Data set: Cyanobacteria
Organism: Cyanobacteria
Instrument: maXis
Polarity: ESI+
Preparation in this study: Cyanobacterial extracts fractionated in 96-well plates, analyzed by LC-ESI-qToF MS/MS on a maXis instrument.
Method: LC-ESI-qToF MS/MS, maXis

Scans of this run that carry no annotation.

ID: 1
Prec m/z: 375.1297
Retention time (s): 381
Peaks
131.0524	47,
187.0115	75,
200.9593	39,
226.0470	39,
238.9856	39,
288.9243	39,
294.1459	46,
297.1332	40,
300.2356	46,
301.1402	100,
317.2677	42,
320.2345	45,
357.9598	41,
373.2240	52

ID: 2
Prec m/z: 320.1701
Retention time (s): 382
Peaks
61.9902	27,
105.0727	27,
150.0441	33,
173.1002	27,
185.0293	33,
190.1266	29,
191.0191	27,
205.1222	28,
223.9990	30,
243.0360	27,
253.1447	36,
286.1189	28,
318.1048	38,
320.1656	100

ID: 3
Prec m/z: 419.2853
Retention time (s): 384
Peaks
179.0445	54,
199.0737	51,
209.1322	53,
246.1175	60,
253.0690	76,
262.9238	58,
294.1428	51,
339.1373	100,
340.1402	62,
349.1068	51,
367.4315	51,
377.0898	53,
385.2256	60,
417.2579	56

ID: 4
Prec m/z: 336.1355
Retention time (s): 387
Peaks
85.9088	42,
106.0736	44,
130.0725	42,
183.1125	50,
200.0634	50,
201.0928	89,
205.1623	46,
239.1049	100,
256.3055	42,
284.1433	48,
292.1564	42,
297.1046	49,
314.0258	55,
317.1451	64

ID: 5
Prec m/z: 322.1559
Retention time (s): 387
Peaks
105.0700	24,
156.0391	13,
165.0480	11,
171.0621	28,
180.0695	100,
184.0618	10,
189.0708	41,
205.1596	10,
283.1266	10,
287.1303	18,
306.1341	10,
307.2110	10,
319.2342	13,
320.1644	22

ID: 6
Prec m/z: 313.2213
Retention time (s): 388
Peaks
105.0717	60,
170.9289	43,
186.1358	42,
197.0796	99,
198.0027	40,
227.0629	45,
229.0826	37,
247.0428	53,
255.1059	39,
257.2018	50,
267.1587	41,
272.1095	56,
304.2289	44,
311.1923	100

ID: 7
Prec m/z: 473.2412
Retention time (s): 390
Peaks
136.0359	7,
171.0637	7,
180.0696	56,
181.0749	17,
182.0634	7,
189.0750	7,
213.1167	8,
251.0843	7,
322.1468	100,
323.1492	17,
332.0948	7,
361.2032	9,
471.2186	23,
471.3354	7

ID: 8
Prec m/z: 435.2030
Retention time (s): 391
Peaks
106.0783	63,
113.0383	61,
122.9921	74,
143.1386	58,
209.1128	58,
211.0762	62,
247.0603	61,
255.0767	56,
266.0877	75,
289.1768	57,
317.1754	64,
355.1375	64,
359.1461	56,
432.2805	100

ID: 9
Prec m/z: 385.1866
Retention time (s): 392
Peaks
110.0308	26,
123.1136	25,
250.0907	37,
267.0573	26,
280.1049	71,
288.1626	35,
310.1745	25,
333.2929	29,
333.6527	30,
354.1590	48,
355.1687	100,
356.1639	31,
359.1300	47,
383.2122	40

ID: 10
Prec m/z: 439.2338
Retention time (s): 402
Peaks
105.0704	62,
155.0906	37,
177.1348	29,
228.0892	25,
234.1031	27,
252.0749	30,
253.1479	30,
267.0996	27,
272.1057	27,
334.1522	38,
354.8714	26,
371.1671	50,
436.2089	36,
437.1969	100

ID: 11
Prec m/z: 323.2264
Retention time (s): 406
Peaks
140.1097	26,
149.0931	89,
171.0625	48,
180.1143	57,
193.1179	48,
205.1680	28,
208.1467	34,
249.1453	100,
279.1634	30,
289.9562	28,
305.2070	49,
306.2093	38,
321.1949	30,
321.2443	27

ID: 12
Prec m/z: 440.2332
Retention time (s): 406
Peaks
99.0466	79,
105.0715	72,
122.0670	90,
156.0365	81,
165.0530	72,
221.0572	88,
231.1050	76,
279.1036	72,
287.1158	79,
327.1093	84,
392.8395	88,
399.1979	100,
419.1184	81,
421.0506	81

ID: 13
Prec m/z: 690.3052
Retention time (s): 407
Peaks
247.1302	13,
270.3147	18,
327.1093	12,
344.2581	100,
345.2607	49,
366.2436	36,
367.2348	15,
377.1156	12,
390.3112	14,
440.2204	22,
478.2054	42,
479.1975	23,
556.3376	14,
641.4027	13

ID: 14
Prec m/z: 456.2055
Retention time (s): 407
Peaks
155.0858	90,
195.9189	83,
197.0487	90,
238.1405	83,
251.0676	90,
267.0966	97,
287.1095	81,
329.1967	79,
338.1613	100,
371.1643	90,
375.1857	86,
426.2323	90,
436.1046	79,
454.2791	95

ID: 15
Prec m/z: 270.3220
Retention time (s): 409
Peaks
141.1301	36,
187.0393	42,
187.1071	35,
189.0849	37,
200.0688	42,
213.0645	39,
217.0570	38,
218.1961	46,
225.1869	62,
234.8441	37,
238.1035	100,
241.0884	37,
243.1991	39,
268.2641	35

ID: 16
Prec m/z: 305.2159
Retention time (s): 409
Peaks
105.0746	87,
112.9685	73,
124.1204	75,
135.1137	78,
137.0965	84,
177.1613	73,
210.0396	81,
211.0908	95,
212.9570	89,
261.1420	87,
269.7995	100,
303.1185	75,
303.1566	79,
303.1931	84

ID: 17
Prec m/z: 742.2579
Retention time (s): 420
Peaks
147.0800	17,
181.1008	11,
210.0926	19,
225.1145	12,
374.1244	100,
375.1298	39,
376.1206	14,
377.2314	19,
390.0869	15,
392.1060	12,
440.2125	22,
449.2436	12,
547.2971	11,
742.2535	12

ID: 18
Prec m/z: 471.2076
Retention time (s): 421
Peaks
105.0688	4,
170.0376	9,
309.1248	7,
324.1492	100,
325.1516	27,
331.1056	3,
371.1093	5,
390.1235	4,
391.1041	20,
392.1085	7,
408.2083	3,
439.2251	5,
469.1970	3,
469.2724	4

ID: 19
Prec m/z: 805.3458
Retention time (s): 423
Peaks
217.0860	11,
239.1329	14,
288.9126	12,
349.1320	12,
374.1252	11,
391.1061	72,
437.1617	14,
437.2099	100,
437.3096	11,
438.2088	26,
441.2255	13,
467.3230	11,
477.1618	10,
801.4802	11

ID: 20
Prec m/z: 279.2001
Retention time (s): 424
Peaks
111.1189	34,
128.1051	24,
149.0242	100,
150.0251	43,
165.1320	30,
190.1234	26,
205.1221	24,
217.0657	23,
217.1927	69,
235.2085	30,
245.1876	22,
249.1361	28,
258.1563	24,
277.1696	45

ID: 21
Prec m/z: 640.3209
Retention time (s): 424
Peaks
160.0165	76,
215.1056	71,
279.2029	66,
285.0661	76,
323.2222	67,
350.9083	70,
369.1229	74,
391.1013	67,
428.2207	100,
482.1660	71,
601.8843	72,
637.1783	100,
637.3073	79,
638.2831	90

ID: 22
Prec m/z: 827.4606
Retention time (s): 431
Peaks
365.1930	11,
425.2145	100,
426.2163	26

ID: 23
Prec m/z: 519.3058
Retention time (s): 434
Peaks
105.0701	50,
128.9538	47,
147.0826	45,
181.0449	50,
205.1027	46,
249.1849	77,
251.1954	44,
331.1375	45,
357.2077	70,
439.3217	46,
489.3036	50,
517.3443	70,
517.3574	100,
517.3743	96

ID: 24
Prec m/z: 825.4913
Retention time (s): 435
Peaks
226.9550	6,
253.0852	6,
261.1812	6,
283.2017	6,
291.1676	6,
323.2231	6,
349.1768	16,
365.1955	25,
423.2432	8,
425.2157	100,
426.2140	29,
427.2262	9,
453.1928	5,
578.8361	6

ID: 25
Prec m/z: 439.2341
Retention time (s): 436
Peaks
159.8152	17,
175.1486	20,
216.0408	16,
253.0831	19,
334.1513	100,
335.1543	50,
336.1674	25,
350.2714	18,
356.0083	17,
371.1639	16,
381.2784	19,
399.2870	16,
410.1569	18,
437.2128	43

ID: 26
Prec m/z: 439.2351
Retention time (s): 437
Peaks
107.0865	29,
122.1066	31,
125.0179	41,
219.1410	51,
235.0753	80,
285.0262	33,
285.0968	31,
319.1307	43,
334.1521	100,
335.1624	36,
338.2455	29,
342.3205	30,
396.1678	29,
437.2081	32

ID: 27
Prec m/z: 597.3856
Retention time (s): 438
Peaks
139.1150	5,
228.1032	81,
229.1046	16,
230.1060	10,
279.2166	5,
307.2352	5,
310.0287	5,
310.1805	100,
311.1828	28,
312.1859	10,
327.1661	6,
351.2221	5,
567.3631	5,
595.3013	8

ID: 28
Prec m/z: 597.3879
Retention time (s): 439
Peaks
180.1331	10,
228.1038	68,
229.1064	25,
239.1427	10,
310.1811	100,
311.1898	70,
312.1834	24,
319.2136	11,
331.2653	10,
473.1761	12,
499.3544	13,
544.2473	11,
551.2526	12,
552.3044	12

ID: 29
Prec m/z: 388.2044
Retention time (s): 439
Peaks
131.0867	46,
151.0551	39,
209.0862	39,
228.1020	100,
229.1110	64,
242.9339	44,
283.1333	42,
310.1022	40,
310.1831	62,
333.1297	40,
341.8824	41,
370.2418	41,
382.1720	40,
385.1658	41

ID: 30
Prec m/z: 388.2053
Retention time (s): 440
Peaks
198.0750	47,
206.1466	47,
207.0964	51,
213.0818	47,
228.0977	58,
237.0971	50,
247.1454	52,
280.1681	49,
281.1183	47,
290.2235	55,
310.1830	100,
343.1231	56,
371.2596	46,
386.2321	63

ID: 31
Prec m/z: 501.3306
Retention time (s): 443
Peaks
135.1529	5,
245.1178	6,
273.1102	33,
274.1076	5,
290.1372	6,
303.1571	100,
304.1596	26,
331.1511	41,
332.1513	17,
358.2532	8,
402.2405	8,
419.2403	6,
439.2811	11,
499.3390	8

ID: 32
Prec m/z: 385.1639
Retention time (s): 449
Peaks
156.1383	26,
157.1391	8,
273.0282	100,
274.0312	19,
295.1973	8,
299.1644	8,
305.2493	8,
319.2292	9,
327.2448	9,
345.1196	6,
349.3137	6,
383.2370	7,
383.2659	11,
383.3311	7

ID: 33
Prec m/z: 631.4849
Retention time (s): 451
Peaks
158.9656	25,
226.9491	13,
245.0439	10,
285.1093	14,
325.2191	22,
326.2054	11,
327.2311	100,
328.2341	11,
331.2224	25,
350.8817	11,
472.2357	12,
495.0189	11,
608.0117	10,
614.3290	11

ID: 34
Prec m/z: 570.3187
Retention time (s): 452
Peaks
105.0716	66,
152.0553	61,
166.0703	47,
180.0852	87,
187.0733	61,
194.0968	55,
233.0967	57,
245.1079	72,
252.1103	49,
277.1205	49,
303.1635	52,
318.1592	74,
365.1419	62,
568.2795	100

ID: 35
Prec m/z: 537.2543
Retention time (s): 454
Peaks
67.9694	44,
105.0705	42,
106.0775	37,
221.1398	39,
236.1329	39,
321.6642	39,
363.0648	42,
388.1238	40,
391.2015	69,
499.3402	64,
533.8229	100,
534.3204	47,
535.2270	53,
535.2780	60

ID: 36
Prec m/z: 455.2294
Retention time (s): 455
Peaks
113.0614	20,
136.0753	7,
287.1273	9,
288.1117	8,
295.0954	7,
373.1407	100,
374.1458	26,
413.2982	9,
427.1359	11,
429.5166	7,
436.1952	7,
453.2610	9,
453.3236	19,
453.3566	8

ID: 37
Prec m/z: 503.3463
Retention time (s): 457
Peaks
245.1167	6,
273.1080	18,
274.1119	6,
299.0909	5,
303.1567	100,
304.1638	23,
305.1659	8,
331.1532	63,
332.1552	7,
343.1880	5,
401.2309	5,
402.2402	14,
501.2330	6,
501.3231	10

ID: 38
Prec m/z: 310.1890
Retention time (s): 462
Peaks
137.0805	6,
177.0867	4,
180.1321	4,
190.0188	5,
198.1082	5,
209.0711	4,
210.1313	4,
228.1036	100,
229.1091	11,
231.9703	4,
274.1541	4,
287.1228	5,
291.1656	4,
293.2891	4

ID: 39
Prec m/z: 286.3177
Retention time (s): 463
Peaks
114.0859	40,
137.1383	31,
147.1183	36,
148.0273	30,
150.0633	33,
205.2017	32,
206.1190	100,
229.8958	33,
230.1162	33,
239.0160	36,
247.1076	30,
255.2103	35,
261.0838	42,
270.1326	30

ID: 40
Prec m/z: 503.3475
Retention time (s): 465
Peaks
229.1059	10,
245.1132	11,
259.0930	22,
273.1102	33,
274.1103	12,
303.1552	100,
304.1598	21,
331.1504	80,
332.1573	29,
333.1514	11,
401.2280	13,
402.2351	13,
461.2293	10,
501.3410	24

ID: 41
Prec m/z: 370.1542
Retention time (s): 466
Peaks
204.0789	4,
267.1066	4,
282.1292	6,
295.0986	5,
308.1044	5,
309.1139	4,
310.1218	58,
311.1270	29,
312.1263	5,
327.2283	8,
338.1154	100,
339.1188	18,
367.2387	24,
368.2407	16

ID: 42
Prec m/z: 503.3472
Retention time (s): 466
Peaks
163.1502	10,
245.1107	12,
259.0909	14,
273.1111	33,
303.1551	100,
304.1579	14,
314.2144	9,
331.1505	68,
332.1584	21,
343.1884	17,
435.8570	10,
462.1526	14,
501.2784	16,
501.3318	17

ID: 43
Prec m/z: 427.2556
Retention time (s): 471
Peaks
226.9518	57,
302.1524	21,
326.1233	25,
327.2274	36,
345.2364	23,
347.1234	35,
348.2513	100,
351.2527	51,
357.1456	23,
383.2327	21,
385.2316	21,
387.2577	22,
420.2744	21,
425.2087	40

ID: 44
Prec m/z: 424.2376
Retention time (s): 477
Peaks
105.0722	100,
151.9854	73,
161.1281	67,
214.7723	83,
226.0851	64,
236.1596	64,
285.2602	59,
287.0478	68,
348.2464	61,
366.9837	85,
370.2008	98,
397.7838	86,
407.1381	59,
421.3233	61

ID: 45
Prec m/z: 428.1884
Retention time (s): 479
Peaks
95.0547	18,
105.0697	28,
221.1184	21,
226.9513	100,
269.1550	20,
288.9260	19,
327.2288	19,
333.2350	25,
338.1306	20,
348.2498	92,
349.2527	42,
351.2488	19,
372.1679	21,
426.2075	23

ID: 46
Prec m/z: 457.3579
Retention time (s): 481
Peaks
170.1122	67,
173.0554	74,
190.1671	75,
235.0725	67,
277.0518	66,
300.1834	64,
319.1985	70,
326.2163	63,
360.1161	68,
373.1370	100,
415.3273	67,
427.1940	67,
455.1905	100,
455.3137	67

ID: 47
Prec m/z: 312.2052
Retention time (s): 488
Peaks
129.0707	9,
153.1257	9,
156.1378	8,
180.1335	8,
189.1145	10,
197.0508	10,
199.0898	9,
228.1033	100,
229.1050	16,
230.0956	12,
279.2488	9,
293.1021	8,
294.0769	8,
310.1765	17

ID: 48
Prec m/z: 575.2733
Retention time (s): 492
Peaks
99.0822	10,
259.1103	12,
339.0986	11,
355.1079	80,
356.1149	15,
357.1137	13,
413.1923	31,
420.2299	11,
428.2106	100,
428.2888	10,
429.2144	38,
430.2192	16,
444.1880	76,
445.1881	31

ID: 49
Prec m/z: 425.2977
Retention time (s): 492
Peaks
105.0706	88,
172.1250	57,
208.0887	54,
216.0437	52,
220.9347	56,
225.1264	54,
276.2249	51,
288.9229	99,
299.9531	48,
309.1845	52,
319.1671	100,
324.1283	61,
347.1237	48,
376.7945	45

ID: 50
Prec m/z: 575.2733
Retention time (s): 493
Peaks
339.1631	3,
355.1111	15,
356.1148	5,
413.1897	6,
428.2120	100,
429.2155	30,
430.2177	5,
444.1863	6,
445.1884	5

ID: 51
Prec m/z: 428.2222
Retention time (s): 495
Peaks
105.0715	12,
121.0598	13,
200.1111	12,
226.9526	66,
301.1400	27,
334.1438	13,
355.7007	14,
374.2224	13,
385.2555	13,
390.1341	14,
416.1034	12,
423.9999	13,
425.2883	100,
426.2953	42

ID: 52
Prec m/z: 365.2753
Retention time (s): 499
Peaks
94.0772	4,
149.0949	7,
151.0812	5,
158.9644	8,
193.1164	12,
222.1571	6,
226.9504	8,
235.1347	5,
263.1604	100,
264.1659	15,
293.2067	4,
327.2248	10,
328.2314	4,
347.2527	7

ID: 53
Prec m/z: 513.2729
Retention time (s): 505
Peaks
161.1285	75,
233.1481	78,
265.0606	97,
270.1098	98,
273.1043	72,
286.9844	80,
300.1249	81,
340.1396	75,
346.1561	72,
360.1239	86,
377.1768	81,
378.1715	100,
393.2844	72,
420.1680	83

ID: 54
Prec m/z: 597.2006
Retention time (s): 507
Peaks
156.1383	68,
194.1123	70,
224.1302	62,
226.9576	61,
307.1268	72,
399.1916	70,
400.8833	70,
497.1389	81,
527.3108	73,
537.2173	96,
549.1841	72,
595.1707	65,
595.3137	100,
595.5591	68

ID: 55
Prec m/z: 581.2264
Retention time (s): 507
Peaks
105.0694	41,
181.1544	31,
217.1040	46,
235.2133	33,
272.9238	33,
301.1392	33,
368.1908	35,
497.1478	32,
518.2449	33,
534.2249	100,
541.2009	32,
550.2761	33,
578.1935	35,
579.2269	32

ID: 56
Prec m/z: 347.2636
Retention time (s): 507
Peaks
105.0699	63,
131.1026	67,
169.0552	83,
190.0687	61,
213.0936	76,
242.0598	76,
243.0671	59,
261.1260	67,
269.0874	63,
279.1233	100,
282.0769	76,
299.0610	67,
319.2382	66,
323.6591	74

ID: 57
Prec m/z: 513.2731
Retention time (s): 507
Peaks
105.0693	73,
120.9963	35,
167.0480	38,
175.0749	38,
223.1272	37,
296.0332	35,
297.2225	37,
377.1750	40,
423.0618	38,
433.1854	36,
481.2456	83,
495.2548	44,
504.7557	45,
511.2497	100

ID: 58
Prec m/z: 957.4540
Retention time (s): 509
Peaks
226.9540	11,
243.0730	10,
253.1983	7,
362.9355	8,
380.2168	8,
399.2101	100,
400.2099	27,
402.2188	7,
580.2859	8,
581.2078	15,
581.2883	8,
582.2122	14,
583.3390	8,
775.1132	7

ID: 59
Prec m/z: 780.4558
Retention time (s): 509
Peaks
399.2109	100,
400.2140	74,
401.2099	52,
402.2127	15,
403.2078	5

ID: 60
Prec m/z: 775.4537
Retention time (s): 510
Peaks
399.2130	100,
400.2153	38,
401.2111	14

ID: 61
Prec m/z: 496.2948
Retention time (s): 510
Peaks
118.1216	19,
153.0328	11,
179.0736	13,
226.9553	12,
235.0759	19,
252.2936	11,
301.1423	27,
324.1425	12,
389.9018	12,
399.2135	25,
400.2120	15,
401.2019	18,
458.8012	12,
494.5609	100

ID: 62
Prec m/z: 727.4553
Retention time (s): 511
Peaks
154.8948	5,
231.1198	5,
243.0732	8,
269.1493	5,
277.1151	5,
361.1409	5,
376.2201	10,
399.2110	100,
400.2143	26,
401.2112	18,
431.1821	5,
478.2802	5,
569.2980	6,
657.3104	7

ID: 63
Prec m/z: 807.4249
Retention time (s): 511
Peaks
156.1414	4,
243.0750	3,
244.0793	3,
399.2111	13,
431.1831	100,
432.1869	33,
433.1797	16,
434.1833	5

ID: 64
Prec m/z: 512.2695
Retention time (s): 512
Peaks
105.0693	100,
194.9363	57,
285.0356	57,
306.8983	81,
370.3394	56,
399.2056	81,
431.1988	73,
441.2513	55,
449.0191	56,
485.2481	81,
493.7742	58,
494.2535	66,
510.3413	60,
510.6651	57

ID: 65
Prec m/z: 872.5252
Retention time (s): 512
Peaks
399.2103	100,
400.2133	39,
401.2101	9,
496.2774	10

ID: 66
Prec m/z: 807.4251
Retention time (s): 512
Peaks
158.9640	4,
243.0724	5,
244.0788	4,
367.2361	5,
399.2122	9,
431.1820	100,
432.1847	17,
433.1850	16,
434.1801	6,
451.2386	4,
496.2856	5,
518.2689	4

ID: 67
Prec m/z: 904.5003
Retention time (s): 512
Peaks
135.8756	4,
158.9607	4,
191.1069	4,
226.9465	4,
243.0765	4,
399.2127	14,
400.2160	5,
428.2449	5,
431.1827	100,
432.1831	21,
433.1842	11,
434.1806	6,
496.2841	5,
497.2872	5

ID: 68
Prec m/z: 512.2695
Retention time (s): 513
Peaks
105.0683	82,
156.1457	42,
233.0907	46,
247.1236	44,
301.1812	44,
396.1396	45,
399.2090	100,
407.1636	42,
429.6860	42,
431.1862	42,
486.2433	54,
509.2727	42,
509.7218	51,
510.5802	56

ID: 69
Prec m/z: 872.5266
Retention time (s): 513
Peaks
399.2122	100,
400.2122	19,
401.2080	16,
494.5657	6,
496.2794	11

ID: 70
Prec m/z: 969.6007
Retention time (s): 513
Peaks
149.9295	7,
208.0771	8,
226.9455	10,
362.9178	15,
399.2103	12,
431.1788	9,
433.1831	7,
493.8959	10,
494.5640	16,
496.2823	100,
497.2814	42,
498.2862	11,
499.3199	8,
967.7073	8

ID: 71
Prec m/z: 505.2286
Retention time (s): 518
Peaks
163.0366	8,
209.1349	7,
216.0583	7,
239.0317	8,
311.1612	8,
355.1089	32,
377.1798	9,
378.1810	7,
424.9919	7,
444.0280	8,
444.1851	100,
445.1906	39,
463.3183	14,
503.2878	11

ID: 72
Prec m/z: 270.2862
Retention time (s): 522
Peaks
107.8620	82,
135.0048	95,
158.9563	85,
176.9704	79,
177.1611	77,
187.0429	82,
192.0738	92,
193.0874	79,
230.9109	79,
233.0721	79,
239.1730	92,
241.8458	90,
248.0189	100,
248.1787	82

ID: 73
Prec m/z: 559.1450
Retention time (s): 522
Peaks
123.0692	58,
226.9452	57,
299.1121	87,
301.2127	96,
325.8427	65,
339.1366	100,
373.1175	57,
382.3384	73,
385.1844	58,
397.2609	62,
415.2383	77,
512.0107	58,
545.3052	79,
557.3820	58

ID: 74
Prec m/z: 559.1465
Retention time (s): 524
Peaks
68.0365	47,
288.9261	96,
301.2181	58,
349.1377	82,
352.8882	46,
362.9334	57,
373.1026	64,
386.6852	56,
409.1929	46,
421.2082	55,
424.8900	100,
454.1949	48,
530.2455	46,
557.3070	54

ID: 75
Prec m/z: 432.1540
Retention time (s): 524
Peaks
139.0511	19,
158.9624	29,
203.1880	18,
226.9507	100,
248.1689	19,
249.1449	17,
290.1460	23,
330.1963	17,
370.7642	21,
373.3399	21,
389.2527	17,
394.2197	20,
413.2759	23,
429.3192	21

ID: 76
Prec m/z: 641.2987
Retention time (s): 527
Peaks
132.9891	26,
220.0726	29,
362.9247	27,
371.1866	27,
431.1845	46,
437.1803	31,
439.1472	32,
515.2766	27,
526.8425	27,
577.3701	29,
606.4041	41,
638.2552	40,
639.2769	100,
639.2946	27

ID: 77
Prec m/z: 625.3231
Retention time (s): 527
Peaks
105.0683	48,
107.0739	51,
226.9566	64,
288.9298	100,
340.3564	59,
350.1519	47,
395.3277	50,
418.8810	76,
424.9002	88,
426.2068	48,
429.0960	47,
556.8542	58,
566.2344	48,
590.9293	49

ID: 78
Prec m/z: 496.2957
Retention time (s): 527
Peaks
105.0709	11,
177.0632	11,
226.9476	18,
261.1450	10,
288.9282	9,
301.1386	26,
339.2925	13,
342.1910	9,
343.1562	10,
378.2225	10,
394.2224	10,
429.2423	10,
459.7863	10,
494.5662	100

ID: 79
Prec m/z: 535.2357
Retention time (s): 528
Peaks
105.0673	100,
146.9253	70,
159.1189	68,
209.1145	67,
268.9956	73,
298.1492	67,
331.2755	78,
369.2374	65,
371.1059	79,
385.2040	79,
505.3141	70,
509.1867	75,
533.2620	70,
533.3603	85

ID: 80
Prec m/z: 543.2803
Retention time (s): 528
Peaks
128.0352	63,
147.0749	70,
166.0897	58,
223.1447	58,
263.1266	76,
282.8425	58,
336.9174	63,
347.1529	75,
355.2187	72,
388.8530	62,
445.1436	100,
446.1856	65,
463.3049	59,
528.4927	70

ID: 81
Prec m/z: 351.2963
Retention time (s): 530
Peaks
106.0731	21,
136.0843	24,
153.0533	36,
170.0471	19,
173.1337	19,
193.1174	26,
236.0862	21,
290.3515	19,
302.2498	29,
303.2643	100,
304.2630	24,
335.1145	18,
349.1463	46,
349.1775	53

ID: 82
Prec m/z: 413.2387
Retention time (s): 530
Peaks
121.0615	33,
160.0764	28,
166.0432	30,
180.0865	44,
197.0925	28,
213.0870	38,
239.2371	53,
250.0932	28,
265.1188	100,
266.1293	48,
301.2108	44,
331.1516	28,
344.1883	27,
367.2345	31

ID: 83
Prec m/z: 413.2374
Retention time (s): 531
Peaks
136.9111	23,
142.9332	24,
189.1577	22,
251.9636	22,
265.1231	100,
265.1599	22,
267.1378	29,
268.1399	27,
287.1820	26,
311.1244	22,
319.9408	25,
371.1649	44,
394.3529	26,
411.3201	29

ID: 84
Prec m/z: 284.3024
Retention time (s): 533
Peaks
107.0940	97,
155.1492	71,
167.0342	90,
171.1333	73,
172.1788	90,
219.2133	69,
225.1550	69,
235.1784	100,
253.0927	73,
253.8500	90,
263.1642	97,
265.2507	79,
278.1882	71,
282.2737	85

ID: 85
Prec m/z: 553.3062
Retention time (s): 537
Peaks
132.9913	7,
226.9570	8,
315.1519	9,
321.1476	72,
322.1525	18,
349.1422	100,
350.1439	23,
438.1933	12,
454.2088	16,
499.2633	8,
550.3814	7,
550.6263	14,
551.1919	19,
551.6272	8

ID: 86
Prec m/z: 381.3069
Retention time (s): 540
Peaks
105.0712	80,
107.0881	82,
145.1022	82,
158.9078	75,
199.0280	82,
240.2295	74,
243.9465	88,
269.2287	82,
285.2570	100,
290.8810	78,
299.0842	83,
313.2160	77,
327.0073	74,
342.7059	80

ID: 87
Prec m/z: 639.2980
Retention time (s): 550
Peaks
226.9536	66,
340.1422	30,
451.2120	35,
492.0889	36,
503.2446	43,
534.2242	67,
535.2261	31,
536.2293	100,
536.2838	31,
537.2336	32,
552.2734	38,
553.2682	33,
593.2885	37,
637.3217	93

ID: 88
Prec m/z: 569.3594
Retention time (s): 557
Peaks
226.9520	15,
303.1490	11,
353.2096	27,
354.2060	9,
362.9243	13,
398.2007	22,
421.2151	10,
430.9163	23,
432.9239	8,
443.1978	11,
513.2820	100,
514.2853	30,
515.3027	8,
566.3809	8

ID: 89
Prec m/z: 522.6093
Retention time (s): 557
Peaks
152.0616	65,
173.0920	69,
184.8855	100,
200.0570	53,
270.3182	54,
316.1796	76,
341.1420	61,
350.2146	70,
362.9085	53,
388.0367	54,
407.1546	60,
513.7319	59,
519.3745	61,
520.5774	57

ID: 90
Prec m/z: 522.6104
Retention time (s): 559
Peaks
147.1161	70,
188.0110	70,
205.1251	73,
278.2927	76,
289.2380	76,
291.1331	79,
319.0640	76,
357.4028	75,
396.2031	83,
426.8444	100,
489.8090	75,
517.9868	73,
519.3380	78,
520.2993	86

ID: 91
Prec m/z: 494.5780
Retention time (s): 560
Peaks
123.0850	49,
139.0820	59,
181.1036	52,
220.9389	46,
270.3148	77,
288.9227	100,
342.1806	45,
356.9142	59,
357.2414	45,
357.9225	56,
412.2518	46,
444.1039	54,
476.4938	74,
492.2960	48
